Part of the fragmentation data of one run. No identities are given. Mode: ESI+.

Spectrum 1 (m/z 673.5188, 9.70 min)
670.5125; 4
628.3743; 3
615.5911; 3
577.5180; 4
498.3815; 8
497.3817; 15
425.3240; 11
389.2566; 3
353.2699; 8
339.2324; 3
338.2272; 6
337.2327; 70
308.0311; 3
282.2117; 4
281.2021; 4
266.1657; 3
265.1759; 26
249.1455; 5
211.1234; 3
209.1494; 5
199.1463; 3
193.9778; 4
193.1191; 34
191.1152; 3
190.9047; 4
178.0898; 15
177.0869; 100
136.0593; 3

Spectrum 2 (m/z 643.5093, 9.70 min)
641.4095; 3
611.2396; 2
530.4590; 3
499.3890; 4
498.3769; 7
497.4295; 2
497.3812; 27
496.9561; 3
449.0263; 3
387.1232; 3
365.3687; 3
364.3512; 8
353.2599; 8
338.2338; 7
337.2334; 53
265.1743; 5
244.8711; 3
241.0494; 2
235.1447; 3
209.1456; 4
194.1177; 4
193.1190; 30
179.1030; 5
178.0862; 11
177.0868; 100
133.9655; 3
125.0947; 3
109.0999; 3

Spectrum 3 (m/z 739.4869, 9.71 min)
739.4972; 100
737.4952; 5
736.7619; 4
702.4442; 5
701.4330; 4
681.4814; 3
575.4431; 6
570.3253; 3
567.2802; 3
511.2665; 3
463.3007; 4
461.2134; 4
408.2081; 3
394.2610; 5
359.1938; 4
356.9712; 3
311.0874; 3
310.1215; 3
309.1375; 7
303.1881; 4
259.9896; 4
216.1441; 5
203.0723; 3
198.9754; 4
193.0839; 4
187.0480; 3
173.1504; 3
145.0963; 3

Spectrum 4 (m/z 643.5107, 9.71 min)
498.3845; 6
497.3755; 21
373.7409; 2
364.3552; 6
353.2769; 2
338.2368; 7
337.2322; 40
265.1816; 3
249.1435; 2
247.2456; 2
209.1481; 4
194.1147; 2
193.1178; 56
179.1026; 8
178.0902; 11
177.0857; 100

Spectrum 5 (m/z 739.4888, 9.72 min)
739.4906; 100
737.4844; 3
702.4236; 4
701.4320; 11
701.3726; 3
693.3613; 3
680.4529; 4
679.4568; 3
623.3732; 6
593.3947; 4
568.2215; 3
567.3192; 11
526.3661; 3
511.2528; 3
434.2922; 4
422.2377; 3
408.7202; 3
369.1553; 3
349.1923; 4
309.1330; 5
293.0772; 4
281.1310; 3
263.1255; 4
219.0628; 4
198.9740; 4
181.0557; 4
168.1346; 4
135.9602; 4

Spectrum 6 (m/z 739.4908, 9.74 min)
739.4969; 100
737.4918; 17
702.4340; 11
701.4810; 11
701.4299; 17
679.4647; 24
624.3884; 17
623.3891; 14
605.0056; 12
591.3843; 11
576.4391; 15
575.4216; 12
567.3279; 18
549.3637; 11
512.2682; 15
511.2728; 11
511.2162; 11
408.7944; 12
381.2629; 11
378.9774; 10
306.1391; 12
299.0683; 11
251.1280; 14
229.0500; 14
198.9760; 12
195.0090; 15
189.0619; 13
185.0323; 11

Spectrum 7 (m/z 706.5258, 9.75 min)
706.5214; 100
596.3867; 9
595.3756; 9
594.3990; 40
589.5094; 8
552.5025; 9
552.4055; 11
548.3887; 20
548.1208; 12
537.4799; 12
449.3376; 8
401.9751; 8
362.2050; 20
344.2129; 9
337.2428; 13
337.1391; 9
320.1851; 10
316.1140; 11
307.1346; 8
299.2577; 17
267.1474; 10
241.2001; 11
232.1251; 9
226.1402; 11
216.1358; 16
213.0394; 10
184.0943; 9
173.1268; 10

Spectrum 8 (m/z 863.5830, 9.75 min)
863.5844; 100
861.5668; 23
803.6022; 9
803.5547; 9
749.4014; 7
682.4887; 7
673.5049; 8
665.5656; 7
622.0730; 8
613.0662; 8
487.2662; 7
435.2679; 14
423.3697; 7
391.2060; 7
369.1927; 8
367.1817; 13
311.1137; 27
309.0925; 14
293.0997; 15
287.1085; 7
283.1120; 11
277.1589; 11
265.1047; 9
261.2205; 8
258.1121; 7
232.0974; 9
154.0590; 11
127.1095; 8

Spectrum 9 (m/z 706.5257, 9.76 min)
706.5278; 100
632.4600; 9
619.2611; 7
607.4056; 7
606.4677; 9
596.4344; 10
595.4056; 25
594.3922; 24
550.4064; 8
483.2696; 13
482.2700; 20
465.6639; 12
464.2641; 9
456.0319; 9
439.2809; 14
408.2049; 11
390.1883; 12
380.2076; 10
350.2236; 11
318.2002; 8
310.2720; 8
306.1302; 18
290.2159; 18
283.2722; 11
261.1339; 10
260.1252; 10
237.1889; 8
184.0957; 14

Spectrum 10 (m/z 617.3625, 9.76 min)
617.3538; 6
615.6279; 5
601.2124; 4
575.4717; 4
570.2920; 7
563.2964; 7
553.2982; 4
551.3033; 4
517.2012; 4
433.1768; 13
369.1208; 5
364.3685; 6
351.1306; 21
340.1191; 5
336.1199; 17
335.0947; 11
334.1129; 4
333.1206; 14
291.0948; 5
291.0271; 5
275.1498; 4
263.0493; 5
251.0007; 4
220.1779; 8
219.2132; 6
219.1726; 100
203.1427; 11
163.1103; 4

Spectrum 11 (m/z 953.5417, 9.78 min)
768.3557; 9
767.3461; 17
732.4094; 19
731.4234; 39
729.2889; 8
711.2753; 16
711.2013; 7
677.3831; 8
676.3581; 40
676.2939; 7
675.3581; 38
621.3077; 9
620.2916; 19
619.2952; 63
566.2434; 11
565.2329; 8
564.2324; 40
563.2283; 100
527.2993; 8
513.2094; 7
471.2396; 10
416.1678; 6
415.1754; 21
287.1734; 7
205.1214; 16
163.1115; 15
150.0668; 12
149.0524; 8

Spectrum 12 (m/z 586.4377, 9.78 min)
586.4382; 9
558.0099; 10
557.9227; 3
532.3714; 3
531.3789; 9
530.4419; 4
530.3770; 43
476.3219; 4
476.0239; 2
475.4034; 2
475.3173; 39
474.3091; 100
455.9966; 5
429.2155; 2
420.2604; 7
419.2489; 19
418.3189; 3
418.2494; 44
418.1776; 5
414.9878; 2
413.9718; 2
363.1836; 5
362.1849; 17
349.9631; 3
342.2119; 3
306.1189; 4
287.9508; 3
283.1677; 3

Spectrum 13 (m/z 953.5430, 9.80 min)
896.6117; 6
767.3466; 5
733.4191; 13
732.4234; 39
731.4171; 35
730.2946; 8
729.3044; 12
711.2820; 6
677.3578; 5
676.3651; 36
675.3525; 59
661.3125; 6
620.2858; 27
619.2883; 71
565.2308; 13
564.2289; 39
564.1862; 6
563.2243; 100
527.3009; 6
471.2331; 18
415.1735; 21
408.2137; 5
249.0979; 6
232.0959; 7
163.1118; 13
149.0578; 13
108.0493; 8
107.0409; 10

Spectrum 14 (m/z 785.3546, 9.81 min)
783.2324; 7
782.5372; 10
767.3891; 7
736.5946; 16
711.2750; 12
680.5426; 7
655.5385; 7
625.3627; 8
621.2998; 10
619.2967; 15
564.2563; 13
564.2200; 26
563.5079; 7
563.2302; 100
540.3972; 7
475.9756; 8
428.2784; 9
415.1764; 22
391.2486; 11
323.2980; 8
267.0974; 9
255.0956; 9
201.0856; 10
191.1821; 9
171.0737; 8
163.1089; 49
149.0552; 9
107.0481; 54

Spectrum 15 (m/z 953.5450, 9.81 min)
950.6230; 8
733.4294; 12
732.4374; 19
731.4082; 57
729.2787; 14
713.2829; 7
676.3519; 41
675.3530; 58
621.2949; 7
620.2886; 21
619.2892; 84
565.2279; 12
564.2353; 33
563.2282; 100
527.3281; 7
472.2266; 10
416.1208; 7
415.1753; 20
407.2096; 8
372.0131; 7
353.3196; 9
267.1235; 12
245.1510; 8
205.1238; 33
170.1566; 7
163.1100; 20
149.0603; 10
133.0621; 8

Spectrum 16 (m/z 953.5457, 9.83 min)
767.3381; 8
733.4114; 10
732.4234; 37
731.4157; 25
712.2776; 16
677.3602; 5
676.3492; 19
675.5209; 7
675.3585; 47
675.2941; 6
621.2914; 16
620.2876; 10
619.2861; 60
619.2158; 6
569.3094; 6
564.2298; 59
563.2247; 100
563.1470; 7
513.2441; 6
415.1794; 28
407.1815; 7
404.1620; 6
388.1767; 6
283.0737; 8
219.1671; 8
205.1225; 11
163.1136; 5
149.0558; 12

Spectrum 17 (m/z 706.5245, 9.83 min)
706.5248; 100
703.2136; 10
664.5166; 9
655.4269; 18
646.3739; 14
595.4099; 21
594.4005; 33
594.3591; 18
553.5070; 10
551.5066; 17
535.4681; 10
530.4153; 12
502.4050; 9
435.2404; 9
418.2451; 15
417.3002; 14
417.0324; 9
381.2228; 11
371.0981; 9
362.1922; 31
326.9572; 12
318.1809; 10
316.1884; 13
308.2015; 10
306.1278; 11
279.8941; 11
231.1671; 14
124.1238; 10

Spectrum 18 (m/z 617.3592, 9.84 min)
617.3570; 7
614.5295; 5
596.2256; 6
595.2189; 8
539.9960; 10
519.2130; 5
517.1928; 6
495.2279; 7
475.9852; 5
449.2251; 5
415.9745; 6
399.1894; 6
352.1273; 9
351.1285; 16
338.1203; 7
336.1213; 24
335.1129; 5
334.1136; 7
333.1101; 15
331.9481; 5
310.3119; 6
310.1237; 6
294.0948; 6
273.0731; 5
220.1796; 14
219.1714; 100
162.0919; 9
158.1314; 5

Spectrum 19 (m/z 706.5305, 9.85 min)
706.5244; 100
703.4318; 9
650.4575; 10
622.9297; 12
604.4393; 9
595.4224; 22
594.4036; 13
551.4332; 13
530.3770; 11
530.1445; 14
493.3257; 11
475.3182; 10
464.2522; 9
463.8079; 12
436.2620; 11
423.2171; 11
418.2788; 13
372.2556; 18
357.0534; 14
344.1992; 11
342.0067; 10
261.1423; 15
248.1257; 10
224.0652; 22
168.0064; 20
167.1325; 11
165.0895; 16
128.0305; 15

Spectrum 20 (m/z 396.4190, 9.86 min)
396.4164; 100
394.1648; 10
353.2337; 5
340.3452; 10
313.3254; 7
167.0378; 6
137.0958; 9
135.1170; 6
130.1592; 12
118.0727; 7
113.9626; 8
102.0887; 11

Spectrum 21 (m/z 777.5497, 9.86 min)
777.5547; 100
776.0305; 11
775.6830; 10
775.5266; 64
719.5170; 13
718.5139; 23
717.5355; 15
715.5507; 9
674.5018; 12
665.4087; 15
605.3858; 14
489.3146; 12
454.2271; 11
453.2906; 10
371.1085; 15
367.1496; 10
359.1742; 10
341.1689; 15
285.0930; 23
267.0879; 30
221.0767; 18
220.0690; 10
203.0706; 12
194.1239; 9
193.0874; 11
161.1405; 11
148.0722; 11
143.0770; 12

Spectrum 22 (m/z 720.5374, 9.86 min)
720.5385; 100
634.4272; 7
609.4429; 9
609.3488; 10
608.4145; 20
599.4930; 6
565.5056; 6
564.4185; 17
562.1022; 9
548.3938; 7
530.3673; 6
497.2822; 7
496.3015; 13
496.2583; 8
453.2243; 10
452.2973; 49
395.0273; 7
392.2793; 9
360.2224; 8
311.1113; 6
309.1225; 7
285.1048; 11
278.1483; 16
260.1356; 12
234.1383; 14
195.0016; 10
173.0790; 8
141.1538; 10

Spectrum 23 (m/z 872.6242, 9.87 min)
872.6191; 100
870.6111; 16
870.5160; 3
815.5918; 3
813.6183; 4
812.5869; 8
810.5991; 4
761.5157; 6
758.4584; 4
757.5314; 4
755.2490; 5
701.4929; 3
589.3453; 5
585.1248; 3
532.3173; 4
460.2390; 3
420.1969; 4
405.6500; 7
402.4210; 4
381.1748; 5
364.1604; 3
362.1620; 5
360.1462; 6
345.1508; 4
317.1514; 8
280.1410; 5
272.1787; 4
177.0539; 4

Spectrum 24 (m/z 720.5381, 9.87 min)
720.5391; 100
618.4160; 8
609.4175; 33
608.4142; 62
607.4316; 8
546.4469; 8
517.1927; 10
502.3990; 13
497.2823; 9
496.2868; 32
485.3790; 8
476.9641; 8
473.0672; 8
454.2800; 13
452.2895; 11
436.2483; 11
419.2211; 10
410.2986; 7
391.2715; 12
324.1440; 22
300.2741; 9
280.1478; 11
278.1385; 24
260.1285; 8
236.2399; 9
211.1056; 10
195.0043; 15
154.0536; 8

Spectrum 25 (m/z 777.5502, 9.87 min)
777.5470; 100
775.5350; 49
774.6150; 7
720.4590; 8
718.5667; 8
718.5292; 8
717.5204; 23
667.4567; 9
666.4385; 9
593.3781; 7
535.9747; 7
493.2766; 9
447.3540; 8
435.2752; 7
391.2808; 9
359.0253; 9
348.1471; 8
341.1532; 10
305.1661; 9
296.1635; 8
285.0900; 15
283.0824; 12
267.0829; 18
249.0749; 12
239.1326; 8
193.0822; 10
179.1037; 8
167.0544; 8

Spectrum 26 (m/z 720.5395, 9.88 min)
720.5369; 100
609.4132; 17
608.4125; 40
607.3881; 5
564.4351; 6
549.3971; 6
548.3978; 9
502.3854; 6
497.2928; 18
496.2942; 29
455.3118; 5
454.2734; 8
453.2119; 7
452.2990; 7
437.2777; 8
436.2754; 6
392.2802; 5
391.2635; 5
390.2679; 11
364.2621; 4
344.2550; 5
324.1423; 13
293.0070; 5
280.1450; 6
278.1336; 25
234.1445; 7
195.0027; 11
189.0949; 4

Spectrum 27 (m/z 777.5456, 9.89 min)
777.5453; 100
775.5436; 41
719.5071; 10
718.5295; 10
717.5155; 9
695.9982; 6
666.4330; 7
665.4237; 7
664.4263; 6
613.1605; 8
544.4772; 6
535.2975; 7
512.3482; 7
509.9962; 7
493.3042; 9
493.2623; 6
434.2751; 6
422.2537; 6
391.2678; 10
365.9846; 7
283.0727; 6
269.0020; 9
267.0818; 12
265.0631; 6
249.0981; 8
249.0707; 32
221.0795; 31
133.0720; 7

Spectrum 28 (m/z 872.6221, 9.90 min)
872.6276; 100
870.9963; 3
870.6091; 18
813.6026; 10
812.6080; 11
812.5579; 5
789.0119; 4
761.4953; 9
743.5125; 3
700.4493; 4
661.0328; 3
487.0347; 3
381.1770; 5
362.1566; 5
344.1523; 4
323.1073; 6
316.1770; 4
291.1626; 3
277.1056; 3
274.1445; 3
271.2410; 4
270.1329; 5
262.1735; 5
250.1511; 4
233.1689; 4
229.1319; 4
190.9110; 4
171.0948; 4

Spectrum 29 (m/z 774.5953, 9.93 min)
774.5983; 100
772.5838; 7
759.5706; 9
743.0300; 6
715.5210; 7
593.3671; 6
556.4228; 14
555.4139; 19
553.4037; 16
513.3663; 7
512.3569; 44
511.3536; 78
497.3422; 7
455.2929; 10
328.1408; 5
293.2180; 9
293.1847; 17
268.0872; 6
267.0837; 13
249.1189; 8
249.0682; 8
221.1189; 5
221.0737; 6
220.1736; 5
219.1740; 29
203.1355; 8
165.0878; 7
118.9932; 6

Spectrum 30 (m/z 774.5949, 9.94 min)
774.5955; 86
771.5097; 8
759.5582; 6
718.5107; 5
715.4919; 5
568.4169; 8
556.7626; 6
556.4164; 10
555.4200; 29
553.3935; 9
512.3564; 67
512.2977; 5
511.3543; 100
497.3235; 5
455.2948; 13
349.2678; 6
308.1875; 5
305.1911; 14
276.1872; 5
267.0811; 9
265.0776; 5
249.0693; 8
221.0869; 5
219.1699; 42
217.0636; 5
203.1451; 9
163.1094; 8
138.0542; 5

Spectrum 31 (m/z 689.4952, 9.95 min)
689.4902; 100
687.2838; 2
686.4649; 3
646.4568; 4
600.9628; 2
579.3730; 6
578.3588; 9
578.2782; 2
577.3678; 37
575.5967; 2
568.4538; 2
563.3535; 3
534.2021; 2
522.0414; 3
511.3106; 3
481.3275; 3
466.2426; 2
465.2388; 6
450.2166; 3
446.2264; 3
360.1225; 4
309.1497; 3
307.0953; 2
253.0985; 3
243.0804; 3
225.0775; 3
111.1130; 6
95.0850; 4

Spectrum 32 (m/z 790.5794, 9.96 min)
790.5816; 100
788.5493; 7
787.6453; 8
787.5867; 34
786.5862; 37
786.5234; 7
679.4442; 8
678.4403; 7
676.4819; 7
675.4805; 8
648.0902; 9
646.6371; 7
563.2550; 6
549.3878; 13
465.2509; 7
463.3027; 6
379.1733; 6
376.1694; 13
362.1717; 7
348.1878; 11
304.2350; 8
231.9849; 7
219.1703; 13
184.0697; 8
181.0828; 7
171.0687; 7
137.1289; 8
133.9677; 7

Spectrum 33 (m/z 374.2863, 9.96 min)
374.2853; 100
372.2713; 4
268.1354; 11
260.0745; 5
252.9442; 7
235.1373; 5
232.9756; 7
193.0024; 6
177.0474; 7
173.1206; 9
149.0279; 8

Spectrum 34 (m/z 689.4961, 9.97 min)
689.4976; 100
596.6540; 3
580.3859; 4
579.3765; 5
578.3748; 10
577.3733; 33
562.1603; 3
478.9778; 2
467.2514; 4
466.2563; 8
466.1895; 3
465.2452; 5
429.0294; 3
423.1134; 2
421.1755; 3
403.3884; 3
402.1351; 3
390.0444; 3
353.1259; 3
335.1223; 2
306.1756; 2
294.1353; 2
259.1759; 2
235.1003; 2
224.0223; 4
191.8943; 2
180.1075; 3
179.0648; 2

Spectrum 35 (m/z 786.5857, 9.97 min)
786.5859; 100
784.6416; 3
784.5785; 17
784.0735; 3
782.8679; 4
742.3954; 5
701.0114; 4
686.4792; 4
676.6288; 3
675.4576; 5
674.4669; 16
619.4520; 3
567.4971; 3
563.2437; 3
560.3175; 3
421.2307; 3
376.1700; 4
335.1713; 3
333.1581; 3
305.2111; 3
281.0966; 4
262.1354; 4
255.0439; 4
251.0955; 3
220.0207; 3
184.0656; 3
182.1140; 4
178.0069; 3

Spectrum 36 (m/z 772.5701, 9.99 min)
772.5603; 100
770.5906; 6
769.2938; 6
716.7900; 10
709.9791; 6
582.9575; 6
519.3630; 12
511.3572; 13
480.3387; 6
438.9842; 6
424.2596; 8
391.2759; 66
354.2374; 7
335.2552; 7
335.2221; 14
322.2087; 6
312.8832; 6
301.1243; 6
279.1476; 6
265.1360; 6
261.0218; 6
241.0771; 6
239.0852; 6
232.1360; 6
207.1340; 9
168.9576; 7
153.0912; 10
138.0648; 10

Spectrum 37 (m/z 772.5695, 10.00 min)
772.5704; 100
770.5411; 9
648.1443; 11
603.5215; 9
576.4178; 15
555.4080; 11
544.1726; 10
512.3541; 9
392.2869; 30
391.3571; 9
391.2845; 61
364.2403; 9
355.0553; 13
337.2265; 9
336.2308; 22
335.2854; 12
335.2231; 54
333.1306; 10
280.1659; 9
267.1578; 18
267.0924; 9
227.0352; 10
222.1612; 24
221.1155; 12
207.1446; 26
195.1467; 9
151.0693; 12
104.9923; 10

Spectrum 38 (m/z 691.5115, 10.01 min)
691.5081; 100
689.4938; 15
689.0504; 1
680.7080; 1
636.4470; 1
635.4417; 2
582.3682; 1
581.3989; 1
580.3901; 5
579.3832; 14
578.3712; 3
577.3740; 4
556.3849; 1
551.5112; 1
547.0276; 1
521.2758; 1
506.3145; 1
467.2599; 1
465.2404; 2
435.1855; 1
420.2822; 1
364.3420; 1
355.1262; 1
303.9358; 1
291.0913; 1
244.0773; 1
235.0308; 1
193.0277; 1

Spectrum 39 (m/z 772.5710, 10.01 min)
772.5709; 100
756.5106; 16
713.1234; 16
691.5110; 26
660.4352; 16
638.2682; 11
576.4203; 15
575.4340; 14
555.4142; 13
519.3456; 11
431.2173; 15
406.2473; 16
396.2926; 20
392.2868; 26
391.2795; 76
389.2721; 13
378.2657; 14
373.0804; 11
355.2694; 18
354.9677; 14
335.2189; 76
335.1571; 14
322.1864; 13
266.1508; 19
237.1521; 19
208.0989; 22
194.1203; 14
166.0938; 30

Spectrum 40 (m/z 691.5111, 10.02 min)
691.5104; 100
689.4918; 25
635.4423; 1
629.4770; 1
581.3851; 4
580.3871; 2
579.3829; 16
578.3713; 5
577.3671; 4
560.4773; 1
537.4775; 1
521.3098; 1
505.3026; 1
469.2644; 1
468.2617; 1
467.2589; 5
466.2374; 3
465.2400; 4
449.2477; 1
411.1989; 2
404.2750; 1
306.1930; 1
285.9379; 1
253.1271; 1
245.1246; 1
242.0747; 1
131.0340; 1
113.9544; 1

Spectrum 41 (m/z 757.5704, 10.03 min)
757.5690; 100
691.5128; 7
671.5164; 4
646.4892; 3
645.4447; 11
637.9750; 3
627.4286; 2
615.9993; 3
597.4824; 3
591.2896; 3
546.3822; 3
544.3669; 3
543.3745; 6
538.5016; 3
517.3741; 3
516.4114; 3
516.3431; 3
515.3901; 11
496.3187; 3
471.2741; 3
429.8848; 2
423.0831; 3
420.2269; 3
363.2028; 3
363.1677; 3
317.1433; 3
307.0712; 3
115.9615; 3

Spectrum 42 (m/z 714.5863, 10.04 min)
712.9239; 12
712.4850; 15
711.8318; 16
711.4202; 17
689.0143; 13
544.9842; 12
523.4819; 24
475.1840; 13
443.0350; 11
329.2676; 15
319.1787; 12
315.1645; 13
297.1368; 12
285.0107; 14
269.0174; 15
259.0561; 12
257.0599; 22
241.0737; 21
239.0546; 17
223.0613; 27
221.0516; 26
200.9357; 16
195.0631; 23
195.0008; 100
179.0167; 14
176.9853; 13
144.9987; 14
115.9582; 17

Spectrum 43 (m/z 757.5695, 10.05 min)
757.5732; 100
691.5154; 5
678.2549; 2
674.5231; 3
647.4540; 5
646.4569; 6
645.4510; 18
569.2034; 2
561.4684; 2
544.3484; 2
543.3770; 3
533.3127; 2
517.3948; 2
516.3580; 4
515.3845; 10
432.2457; 3
431.2473; 8
388.2562; 2
371.2360; 2
371.1905; 2
370.2515; 3
368.8856; 3
258.8573; 3
246.1157; 2
198.0773; 2
195.0690; 2
181.1275; 3
117.0641; 3

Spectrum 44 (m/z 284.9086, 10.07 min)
263.8819; 16
253.9027; 13
247.9004; 16
245.8772; 15
243.8736; 22
233.8996; 27
231.8686; 19
231.8276; 16
230.8653; 25
229.8891; 19
228.8922; 60
220.8752; 20
217.8783; 33
216.8887; 34
215.8852; 100
213.8912; 29
210.8763; 28
204.8681; 21
203.8642; 27
202.8608; 42
200.8672; 25
193.8719; 34
192.8962; 12
192.8698; 53
190.8750; 43
175.8617; 28
174.1039; 14
117.9752; 15

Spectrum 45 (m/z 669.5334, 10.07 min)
667.4299; 11
622.0355; 26
589.3309; 11
575.4963; 10
501.4482; 11
449.2665; 13
407.2441; 13
405.8987; 9
324.9845; 9
297.1334; 13
292.9184; 12
266.9833; 9
241.0699; 100
239.0550; 14
223.0614; 45
221.0444; 37
199.0449; 12
195.0559; 14
181.0983; 15
177.0505; 11
173.0823; 17
169.0824; 16
169.0396; 9
151.0737; 18
151.0540; 16
123.0762; 14
116.9658; 12
115.9674; 14

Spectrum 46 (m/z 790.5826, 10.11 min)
790.5852; 100
788.6584; 9
788.5845; 17
787.5626; 21
787.0751; 20
786.5759; 22
731.5408; 13
699.0419; 7
690.5199; 6
679.4629; 11
676.4796; 7
674.4348; 8
619.3926; 8
606.9973; 8
579.4185; 8
566.3322; 11
548.2998; 9
521.3231; 7
515.7322; 6
465.2769; 22
375.2956; 7
354.1630; 7
314.1388; 6
313.1238; 6
305.1469; 8
302.8533; 9
235.0347; 6
188.0816; 8

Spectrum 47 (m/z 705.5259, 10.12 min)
705.5254; 100
703.5126; 31
665.4617; 13
665.4183; 15
647.9405; 26
645.5068; 19
644.5018; 17
604.5281; 12
604.4342; 12
594.2491; 11
589.5537; 15
551.3164; 14
349.1104; 14
325.1758; 17
323.1578; 11
281.0505; 20
273.0370; 14
259.1711; 13
251.1919; 20
249.1943; 15
235.0953; 23
231.1674; 14
213.1067; 13
195.0129; 12
181.0901; 16
135.1134; 17
133.9732; 18
125.0657; 14

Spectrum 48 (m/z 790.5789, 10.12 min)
790.5776; 100
787.5728; 12
786.5454; 13
724.3674; 7
678.4537; 16
675.4920; 4
637.9664; 5
604.3575; 5
567.2996; 4
548.3925; 13
535.4028; 5
465.2446; 5
429.1768; 4
421.2434; 4
410.2178; 4
386.9833; 4
373.2401; 5
352.2159; 6
347.1831; 4
319.1609; 5
261.2276; 4
251.0845; 6
235.0962; 8
228.8692; 5
227.0116; 4
219.1737; 5
189.0798; 4
117.9577; 5

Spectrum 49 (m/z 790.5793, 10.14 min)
790.5850; 100
787.6019; 16
787.0549; 9
786.5793; 15
786.0455; 6
785.5488; 6
705.9061; 5
679.4376; 5
678.4688; 5
678.3950; 7
676.0176; 6
655.0217; 6
548.2998; 6
545.0561; 5
470.3554; 5
467.2410; 5
467.1050; 5
455.2430; 5
438.1378; 5
424.9776; 5
305.2284; 6
279.0839; 13
222.1548; 6
190.8942; 5
188.9046; 7
172.9751; 5
127.0704; 6
126.0654; 6

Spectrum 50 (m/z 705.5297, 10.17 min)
705.5301; 66
703.5095; 61
701.5671; 18
645.5052; 37
593.4208; 23
581.9660; 21
546.4118; 32
538.4077; 17
486.9776; 15
471.2631; 17
463.2885; 17
462.2800; 26
434.2951; 34
350.1585; 18
323.1651; 23
322.1627; 100
307.2014; 15
304.1537; 60
287.1483; 20
280.1502; 14
279.1918; 16
276.1559; 16
249.1038; 18
245.1179; 30
190.1174; 49
188.1033; 18
160.0846; 19
148.1076; 16

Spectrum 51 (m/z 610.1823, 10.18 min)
418.9893; 12
415.0373; 13
401.9842; 6
400.9781; 12
357.0650; 22
356.0656; 30
355.0683; 100
343.0208; 5
326.9686; 10
301.0576; 7
300.0559; 11
299.0565; 20
286.0090; 14
285.0047; 46
282.0456; 6
281.0497; 11
281.0326; 9
269.0034; 8
267.9991; 8
266.9992; 20
241.0971; 9
239.0934; 22
225.0382; 6
222.0777; 6
221.0796; 36
167.0517; 13
149.0417; 27
147.0594; 8

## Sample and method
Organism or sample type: Trachymyrmex septentrionalis fungus garden (with Leucoagaricus fungus)
Acquired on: maXis
Study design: Fungus gardens of the ant Trachymyrmex septentrionalis were collected from colonies at several sites and extracted with dichloromethane-methanol. The study is a survey of fungus garden chemistry by LC-MS/MS, with solvent blanks and standard mixes as controls.
Setting: North Carolina (colony collection site)
Health: healthy
Material: fungus garden
Method: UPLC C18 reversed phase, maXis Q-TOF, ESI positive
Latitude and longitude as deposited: 34.41 N, 78.98 W
Extract: dichloromethane-methanol 2:1
Study: Fungus-growing T. septentrionalis Gardens Extracts LC-MS/MS
